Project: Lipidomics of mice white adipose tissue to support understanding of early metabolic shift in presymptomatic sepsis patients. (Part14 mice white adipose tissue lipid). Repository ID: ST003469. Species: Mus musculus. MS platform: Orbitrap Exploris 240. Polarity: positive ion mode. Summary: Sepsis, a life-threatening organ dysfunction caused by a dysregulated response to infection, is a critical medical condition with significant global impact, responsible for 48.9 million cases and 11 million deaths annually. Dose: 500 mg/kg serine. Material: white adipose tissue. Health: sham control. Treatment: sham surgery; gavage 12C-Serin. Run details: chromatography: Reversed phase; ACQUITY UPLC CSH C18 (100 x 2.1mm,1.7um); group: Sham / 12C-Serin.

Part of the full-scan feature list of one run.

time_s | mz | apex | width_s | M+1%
210 | 690.161 | 1.0e6 | 3 | 34
210 | 793.507 | 5.1e5 | 4 | 44
211 | 671.135 | 1.4e6 | 4 | 60
211 | 716.193 | 8.1e5 | 4 | 56
212 | 653.126 | 1.1e6 | 4 | 67
212 | 512.467 | 6.3e5 | 4 | 38
212 | 806.243 | 5.8e5 | 4 | -
212 | 746.203 | 1.4e6 | 3 | 62
212 | 695.096 | 6.2e5 | 3 | 68
212 | 807.244 | 5.2e5 | 3 | 76
213 | 690.140 | 6.7e6 | 4 | 63
213 | 718.170 | 1.1e6 | 3 | 62
213 | 732.185 | 6.4e5 | 3 | -
214 | 896.220 | 8.5e5 | 5 | 87
214 | 224.128 | 7.8e5 | 30 | -
214 | 546.407 | 3.1e6 | 3 | 38
214 | 473.318 | 1.8e6 | 3 | 28
214 | 584.451 | 5.1e5 | 4 | -
215 | 840.157 | 1.2e6 | 3 | 58
216 | 503.107 | 7.3e6 | 3 | 42
216 | 297.082 | 6.3e6 | 5 | -
216 | 559.074 | 5.7e6 | 4 | 54
216 | 368.425 | 5.5e6 | 5 | 29
216 | 300.061 | 4.1e6 | 5 | -
216 | 281.052 | 3.9e6 | 5 | 22
216 | 225.043 | 3.0e6 | 4 | -
216 | 301.058 | 2.2e6 | 4 | 12
216 | 539.091 | 1.9e6 | 3 | -
216 | 543.100 | 1.9e6 | 4 | 43
216 | 298.082 | 1.6e6 | 5 | -
216 | 227.022 | 1.6e6 | 3 | -
216 | 564.160 | 1.4e6 | 4 | 46
216 | 224.063 | 1.3e6 | 4 | -
216 | 505.086 | 1.2e6 | 8 | -
216 | 248.059 | 8.7e5 | 4 | -
216 | 506.087 | 8.2e5 | 7 | -
216 | 489.056 | 7.4e5 | 5 | -
216 | 633.150 | 5.8e5 | 3 | -
216 | 341.109 | 5.4e5 | 5 | -
216 | 283.030 | 5.1e5 | 6 | -
216 | 322.078 | 5.1e5 | 5 | -
216 | 227.451 | 5.0e5 | 5 | -
216 | 203.086 | 2.0e6 | 3 | -
216 | 838.178 | 1.5e6 | 4 | 51
216 | 225.061 | 1.3e6 | 4 | -
216 | 539.214 | 5.4e5 | 5 | -
216 | 805.140 | 5.2e5 | 3 | -
217 | 552.160 | 1.3e6 | 5 | 48
217 | 803.143 | 6.7e5 | 3 | -
218 | 688.198 | 1.6e6 | 3 | 60
218 | 852.231 | 1.5e6 | 3 | 63
218 | 483.134 | 9.4e5 | 3 | -
218 | 362.298 | 6.3e6 | 4 | 47
218 | 373.098 | 3.1e6 | 5 | 26
218 | 499.107 | 1.4e6 | 4 | -
218 | 484.134 | 5.3e5 | 2 | -
219 | 672.242 | 7.7e5 | 10 | -
220 | 688.161 | 3.8e6 | 6 | 71
220 | 716.193 | 7.5e5 | 5 | 61
220 | 598.112 | 7.4e5 | 5 | 37
220 | 818.242 | 5.4e5 | 4 | -
221 | 614.179 | 5.4e5 | 5 | 60
221 | 562.402 | 5.1e5 | 3 | 46
222 | 582.207 | 5.9e5 | 3 | -
222 | 459.302 | 4.0e6 | 3 | -
222 | 518.376 | 1.1e6 | 3 | -
223 | 476.329 | 3.9e6 | 3 | 28
223 | 763.181 | 2.1e6 | 5 | 71
223 | 505.364 | 7.0e5 | 3 | -
223 | 747.153 | 6.9e5 | 4 | 37
225 | 268.978 | 8.1e6 | 4 | -
225 | 225.060 | 7.6e6 | 5 | -
225 | 300.062 | 6.5e6 | 6 | -
225 | 520.139 | 6.0e6 | 5 | 47
225 | 224.063 | 5.4e6 | 5 | -
225 | 389.112 | 2.6e6 | 5 | -
226 | 227.022 | 8.1e6 | 4 | -
226 | 227.450 | 4.4e6 | 6 | -
226 | 301.058 | 3.7e6 | 4 | -
227 | 729.225 | 7.8e6 | 6 | -
227 | 743.240 | 6.0e6 | 6 | -
227 | 747.260 | 5.3e6 | 8 | -
227 | 248.059 | 5.1e6 | 5 | -
227 | 281.051 | 5.0e6 | 6 | -
227 | 308.026 | 2.9e6 | 6 | -
227 | 578.127 | 1.9e6 | 5 | -
227 | 577.125 | 2.7e6 | 3 | -
228 | 761.275 | 6.3e6 | 8 | 48
229 | 735.242 | 2.9e6 | 3 | -
229 | 633.151 | 4.1e6 | 4 | -
229 | 503.107 | 2.4e6 | 3 | -
230 | 762.179 | 3.9e6 | 4 | 72
230 | 656.226 | 3.0e6 | 4 | 60
230 | 635.149 | 1.3e6 | 3 | -
231 | 554.176 | 2.3e6 | 34 | -
231 | 538.145 | 1.4e6 | 8 | 55
231 | 649.123 | 1.4e6 | 5 | 61
231 | 611.169 | 1.3e6 | 3 | -
231 | 388.394 | 1.2e6 | 55 | -
231 | 853.231 | 1.5e6 | 3 | 81
231 | 852.232 | 1.4e6 | 4 | -
231 | 719.228 | 1.0e6 | 5 | -
231 | 373.082 | 7.0e5 | 3 | -
232 | 716.229 | 3.7e6 | 5 | -
232 | 572.422 | 1.5e6 | 6 | -
233 | 354.409 | 3.8e6 | 5 | 27
233 | 537.149 | 6.4e5 | 13 | -
233 | 612.165 | 1.5e6 | 5 | -
234 | 492.194 | 8.8e5 | 5 | 50
234 | 762.253 | 8.4e5 | 3 | 46
234 | 614.162 | 5.5e5 | 4 | -
235 | 669.154 | 3.9e6 | 3 | 56
235 | 709.146 | 1.8e6 | 4 | 55
235 | 748.238 | 8.0e5 | 3 | -
235 | 840.158 | 7.0e5 | 5 | 85
235 | 765.180 | 6.6e5 | 4 | -
236 | 556.175 | 9.6e5 | 26 | 39
237 | 675.677 | 8.3e6 | 3 | 48
237 | 360.324 | 1.2e6 | 5 | 32
237 | 703.278 | 7.2e5 | 3 | -
237 | 838.176 | 5.2e5 | 4 | 48
238 | 238.099 | 1.9e6 | 57 | -
238 | 582.171 | 1.1e6 | 4 | 57
238 | 670.176 | 6.8e5 | 5 | -
238 | 422.295 | 5.0e5 | 4 | -
238 | 744.224 | 5.0e6 | 4 | 72
238 | 716.193 | 2.4e6 | 5 | 69
238 | 653.123 | 1.0e6 | 5 | 54
238 | 730.209 | 7.1e5 | 8 | -
240 | 432.300 | 1.9e6 | 4 | 28
240 | 410.318 | 4.8e6 | 3 | 27
240 | 409.310 | 1.1e6 | 5 | -
241 | 613.165 | 9.4e5 | 11 | -
241 | 595.135 | 6.3e5 | 4 | -
241 | 448.274 | 5.6e5 | 4 | -
241 | 508.457 | 5.0e5 | 5 | -
243 | 780.190 | 1.7e6 | 4 | 67
243 | 836.253 | 1.4e6 | 4 | 69
243 | 850.179 | 1.4e6 | 5 | 75
243 | 805.120 | 1.3e6 | 5 | 70
243 | 611.168 | 9.3e5 | 7 | -
243 | 808.222 | 9.2e5 | 4 | 83
243 | 864.194 | 8.2e5 | 5 | 75
243 | 596.159 | 5.4e5 | 4 | -
243 | 711.200 | 5.1e5 | 5 | 61
244 | 706.193 | 8.2e6 | 3 | 51
244 | 760.254 | 7.8e6 | 5 | 69
244 | 709.148 | 6.4e6 | 5 | 59
244 | 746.239 | 6.1e6 | 5 | 68
244 | 725.121 | 2.7e6 | 5 | 71
244 | 764.180 | 1.4e6 | 8 | 52
244 | 586.439 | 1.2e6 | 4 | 33
244 | 597.114 | 1.1e6 | 3 | 48
244 | 840.158 | 8.6e5 | 5 | -
244 | 896.220 | 8.2e5 | 4 | 78
244 | 513.349 | 6.6e5 | 4 | 48
244 | 552.160 | 5.6e5 | 5 | 38
244 | 878.209 | 5.3e5 | 5 | -
244 | 879.210 | 5.3e5 | 5 | 88
244 | 868.189 | 5.1e5 | 4 | 81
244 | 841.158 | 7.8e5 | 4 | 74
244 | 777.233 | 5.7e5 | 18 | -
245 | 579.104 | 6.5e5 | 5 | -
246 | 656.226 | 2.3e6 | 14 | 64
246 | 538.181 | 6.6e6 | 5 | 48
246 | 429.089 | 1.6e6 | 8 | 38
246 | 599.152 | 1.5e6 | 9 | -
246 | 447.099 | 8.7e5 | 9 | 46
246 | 880.261 | 7.3e5 | 4 | 68
247 | 664.286 | 1.3e6 | 4 | 59
247 | 908.294 | 1.0e6 | 5 | -
247 | 909.295 | 1.0e6 | 5 | 90
247 | 419.316 | 9.4e5 | 9 | 26
247 | 398.399 | 6.3e5 | 3 | -
247 | 441.297 | 5.5e5 | 14 | -
248 | 505.086 | 6.7e6 | 4 | 47
248 | 685.186 | 5.6e6 | 4 | -
248 | 744.261 | 4.9e6 | 5 | 69
248 | 686.187 | 4.0e6 | 5 | 71
248 | 723.143 | 3.9e6 | 5 | 67
248 | 577.127 | 3.7e6 | 4 | 56
248 | 637.185 | 1.0e6 | 5 | 51
248 | 684.203 | 8.0e5 | 4 | -
249 | 445.120 | 6.5e6 | 6 | 44
249 | 758.276 | 4.8e6 | 5 | 63
249 | 707.169 | 4.0e6 | 4 | 63
249 | 489.055 | 3.0e6 | 4 | 44
249 | 355.070 | 2.8e6 | 8 | -
249 | 612.165 | 1.5e6 | 13 | -
249 | 716.227 | 1.3e6 | 5 | -
249 | 312.326 | 1.3e6 | 2 | -
249 | 579.197 | 1.2e6 | 4 | -
249 | 717.232 | 1.2e6 | 4 | -
249 | 416.038 | 7.4e5 | 5 | -
249 | 522.205 | 6.2e5 | 7 | -
250 | 299.062 | 7.8e6 | 5 | -
250 | 281.052 | 2.4e6 | 5 | 18
250 | 1006.767 | 2.4e6 | 5 | 67
250 | 203.086 | 2.3e6 | 5 | -
250 | 209.102 | 2.3e6 | 5 | -
250 | 300.061 | 2.1e6 | 5 | -
250 | 610.240 | 2.0e6 | 3 | 42
250 | 301.059 | 1.4e6 | 4 | -
250 | 623.236 | 1.2e6 | 5 | -
250 | 223.067 | 1.2e6 | 3 | -
250 | 223.060 | 1.1e6 | 3 | -
250 | 766.158 | 7.8e5 | 5 | -
250 | 622.237 | 7.1e5 | 3 | -
251 | 503.887 | 6.9e6 | 5 | 60
251 | 638.271 | 6.6e6 | 5 | 58
251 | 617.153 | 3.4e6 | 4 | 59
251 | 536.165 | 2.3e6 | 4 | -
251 | 601.180 | 1.5e6 | 3 | 57
251 | 581.199 | 1.5e6 | 4 | -
251 | 356.071 | 1.4e6 | 6 | -
251 | 415.037 | 1.4e6 | 5 | -
251 | 652.285 | 1.2e6 | 5 | -
251 | 359.028 | 1.1e6 | 4 | -
251 | 227.451 | 7.2e5 | 5 | -
251 | 336.260 | 6.9e5 | 6 | -
251 | 650.126 | 5.9e5 | 12 | -
252 | 600.146 | 1.3e6 | 9 | -
252 | 580.196 | 8.4e5 | 3 | -
252 | 634.150 | 7.4e5 | 12 | -
252 | 368.425 | 5.9e5 | 24 | -
252 | 651.122 | 8.5e5 | 4 | -
252 | 635.148 | 5.3e5 | 11 | -
253 | 672.241 | 1.3e6 | 23 | -
253 | 878.208 | 1.2e6 | 3 | 76
253 | 595.161 | 8.1e5 | 3 | -
253 | 492.405 | 8.1e5 | 11 | -
253 | 419.316 | 6.7e5 | 5 | 39
253 | 389.397 | 5.2e5 | 6 | -
253 | 633.150 | 1.4e6 | 12 | -
253 | 850.178 | 1.1e6 | 5 | 78
253 | 649.124 | 1.1e6 | 12 | -
253 | 732.186 | 8.8e5 | 3 | 73
253 | 538.447 | 6.3e5 | 3 | -
253 | 441.297 | 5.5e5 | 4 | 34
255 | 670.241 | 2.6e6 | 39 | 56
255 | 431.068 | 8.4e5 | 7 | 45
256 | 778.209 | 1.1e6 | 4 | -
256 | 653.124 | 8.9e5 | 5 | 52
256 | 806.243 | 5.8e5 | 4 | 59
256 | 743.175 | 5.1e5 | 4 | 73
257 | 686.188 | 6.6e6 | 5 | 68
257 | 668.177 | 6.0e6 | 5 | -
257 | 852.230 | 5.4e6 | 5 | 84
257 | 669.177 | 4.3e6 | 5 | 40
257 | 707.169 | 4.0e6 | 5 | 59
257 | 505.087 | 3.9e6 | 5 | 43
257 | 779.210 | 1.0e6 | 4 | 78
257 | 577.127 | 6.7e5 | 5 | -
257 | 708.210 | 6.2e5 | 7 | 28
257 | 758.276 | 5.7e6 | 5 | 71
257 | 723.143 | 3.7e6 | 5 | 68
257 | 744.261 | 3.6e6 | 5 | 69
257 | 521.118 | 1.8e6 | 5 | 41
259 | 223.064 | 1.2e6 | 14 | -
259 | 538.181 | 4.1e6 | 4 | 51
259 | 431.104 | 7.7e5 | 4 | 33
260 | 656.190 | 8.0e5 | 7 | -
261 | 598.149 | 2.2e6 | 5 | 58
261 | 326.342 | 5.2e5 | 4 | -
262 | 926.249 | 1.3e6 | 6 | -
262 | 927.250 | 1.2e6 | 6 | 80
263 | 820.242 | 1.8e6 | 8 | -
263 | 878.210 | 9.2e5 | 5 | -
263 | 879.211 | 8.4e5 | 5 | 86
263 | 764.270 | 7.7e5 | 7 | -
263 | 764.106 | 7.3e5 | 6 | -
263 | 711.112 | 6.1e5 | 8 | -
263 | 726.531 | 2.6e6 | 4 | 40
263 | 850.179 | 2.4e6 | 5 | 65
263 | 670.468 | 1.8e6 | 5 | 60
263 | 788.196 | 1.7e6 | 7 | 73
263 | 864.195 | 7.3e5 | 5 | -
263 | 866.194 | 6.2e5 | 5 | 50
263 | 698.500 | 5.8e5 | 4 | -
263 | 777.195 | 5.1e5 | 7 | 69
264 | 714.250 | 4.7e6 | 5 | -
264 | 715.251 | 3.5e6 | 4 | 59
264 | 503.887 | 3.2e6 | 5 | 65
264 | 313.114 | 7.2e5 | 4 | -
264 | 865.195 | 6.6e5 | 5 | -
264 | 712.109 | 5.7e5 | 7 | 55
265 | 429.089 | 2.2e6 | 8 | 39
265 | 1006.768 | 1.2e6 | 5 | 49
265 | 763.272 | 8.0e5 | 8 | -
265 | 727.143 | 7.3e6 | 7 | 66
265 | 783.110 | 5.6e6 | 6 | 68
265 | 804.227 | 4.5e6 | 7 | 76
265 | 855.229 | 1.8e6 | 5 | 41
265 | 776.194 | 6.5e5 | 7 | -
265 | 795.207 | 6.0e5 | 8 | 56
266 | 852.230 | 4.2e6 | 5 | -
266 | 818.242 | 3.1e6 | 7 | 69
266 | 822.236 | 1.3e6 | 8 | 62
266 | 767.135 | 1.1e6 | 4 | 66
266 | 821.243 | 8.9e5 | 7 | -
267 | 836.253 | 5.3e6 | 5 | 73
267 | 745.154 | 3.6e6 | 5 | 66
267 | 808.224 | 2.1e6 | 8 | 66
267 | 785.147 | 1.1e6 | 5 | 76
267 | 496.472 | 9.8e5 | 5 | 35
267 | 577.127 | 8.3e5 | 6 | -
267 | 801.120 | 7.4e5 | 5 | 68
267 | 578.127 | 5.4e5 | 4 | 52
267 | 758.276 | 7.5e6 | 5 | 66
267 | 632.224 | 6.6e5 | 5 | 47
268 | 422.399 | 2.8e6 | 5 | 30
268 | 657.191 | 5.0e5 | 8 | -
269 | 972.164 | 6.0e6 | 9 | 91
269 | 239.095 | 2.9e6 | 5 | -
269 | 221.084 | 2.6e6 | 5 | -
269 | 535.170 | 2.3e6 | 10 | 50
269 | 1028.227 | 2.2e6 | 4 | 82
269 | 223.059 | 6.8e5 | 3 | -
269 | 553.141 | 6.6e5 | 4 | -
270 | 926.248 | 1.4e6 | 5 | 72
270 | 553.152 | 5.8e5 | 4 | -
270 | 580.228 | 2.8e6 | 5 | 57
270 | 431.068 | 2.3e6 | 5 | 47
271 | 424.333 | 2.1e6 | 5 | 28
271 | 423.326 | 1.2e6 | 4 | -
271 | 506.087 | 8.2e5 | 5 | -
271 | 573.125 | 8.1e5 | 5 | 34
272 | 857.615 | 1.1e6 | 5 | 54
272 | 507.084 | 5.1e5 | 5 | 41
272 | 822.481 | 6.4e6 | 5 | 53
272 | 843.603 | 1.3e6 | 4 | 63
273 | 829.584 | 3.1e6 | 5 | 67
273 | 714.249 | 2.5e6 | 5 | 70
273 | 688.198 | 5.5e5 | 8 | -
274 | 751.619 | 5.9e6 | 5 | 45
274 | 1000.194 | 1.1e6 | 5 | 77
274 | 672.130 | 6.2e5 | 30 | -
274 | 823.604 | 6.1e5 | 5 | -
274 | 376.313 | 5.8e6 | 5 | 44
274 | 762.217 | 8.8e5 | 5 | 70
274 | 638.179 | 7.5e5 | 4 | -
275 | 202.078 | 6.9e6 | 5 | 10
275 | 355.070 | 5.6e6 | 5 | 28
275 | 654.210 | 4.3e6 | 5 | 58
275 | 613.111 | 3.0e6 | 5 | -
275 | 614.110 | 2.3e6 | 4 | 28
275 | 203.086 | 1.5e6 | 5 | -
275 | 892.262 | 6.7e5 | 4 | 87
275 | 285.010 | 5.7e5 | 5 | -
275 | 227.449 | 5.3e5 | 5 | -
276 | 299.062 | 7.9e6 | 5 | -
276 | 297.082 | 5.2e6 | 5 | 20
276 | 836.200 | 3.4e6 | 5 | 62
276 | 633.092 | 1.9e6 | 5 | 58
276 | 300.061 | 1.7e6 | 5 | -
276 | 626.180 | 1.6e6 | 5 | 64
276 | 373.081 | 1.5e6 | 5 | 26
276 | 613.079 | 1.2e6 | 5 | -
276 | 225.043 | 1.1e6 | 5 | -
276 | 301.059 | 8.7e5 | 5 | -
276 | 615.228 | 7.4e5 | 4 | -
276 | 227.451 | 5.5e5 | 5 | -
276 | 341.108 | 5.0e5 | 3 | -
276 | 281.051 | 1.6e6 | 5 | 17
276 | 896.166 | 7.8e5 | 10 | 84
278 | 778.209 | 1.9e6 | 6 | -
278 | 779.211 | 1.6e6 | 6 | 60
278 | 834.274 | 1.2e6 | 5 | 74
279 | 490.233 | 2.9e6 | 5 | 37
279 | 653.124 | 1.3e6 | 7 | 61
279 | 783.164 | 1.0e6 | 6 | 75
279 | 820.259 | 7.5e5 | 6 | 78
279 | 799.140 | 6.8e5 | 6 | -
280 | 743.174 | 3.1e6 | 6 | 71
280 | 554.174 | 8.9e5 | 6 | 55
280 | 855.229 | 5.5e5 | 7 | 58
280 | 806.243 | 2.1e6 | 6 | 73
283 | 926.249 | 1.4e6 | 3 | 76
283 | 579.105 | 1.1e6 | 3 | -
283 | 759.205 | 7.6e5 | 2 | -
283 | 580.228 | 2.3e6 | 3 | 53
283 | 573.126 | 1.5e6 | 2 | 42
283 | 760.203 | 7.1e5 | 6 | -
284 | 448.118 | 1.8e6 | 3 | -
285 | 791.249 | 3.0e6 | 14 | -
286 | 821.281 | 7.6e6 | 10 | -
286 | 268.978 | 6.6e6 | 7 | -
286 | 803.244 | 6.4e6 | 8 | -
286 | 227.022 | 4.1e6 | 5 | -
286 | 341.018 | 3.3e6 | 5 | -
286 | 837.292 | 2.9e6 | 10 | -
286 | 248.059 | 2.6e6 | 8 | -
286 | 827.243 | 2.4e6 | 6 | -
287 | 504.108 | 6.1e6 | 5 | -
287 | 227.452 | 3.4e6 | 4 | -
287 | 725.164 | 2.8e6 | 7 | -
287 | 297.082 | 8.1e6 | 5 | -
287 | 519.139 | 8.0e6 | 6 | -
287 | 778.109 | 7.4e6 | 7 | 47
287 | 817.260 | 6.4e6 | 7 | -
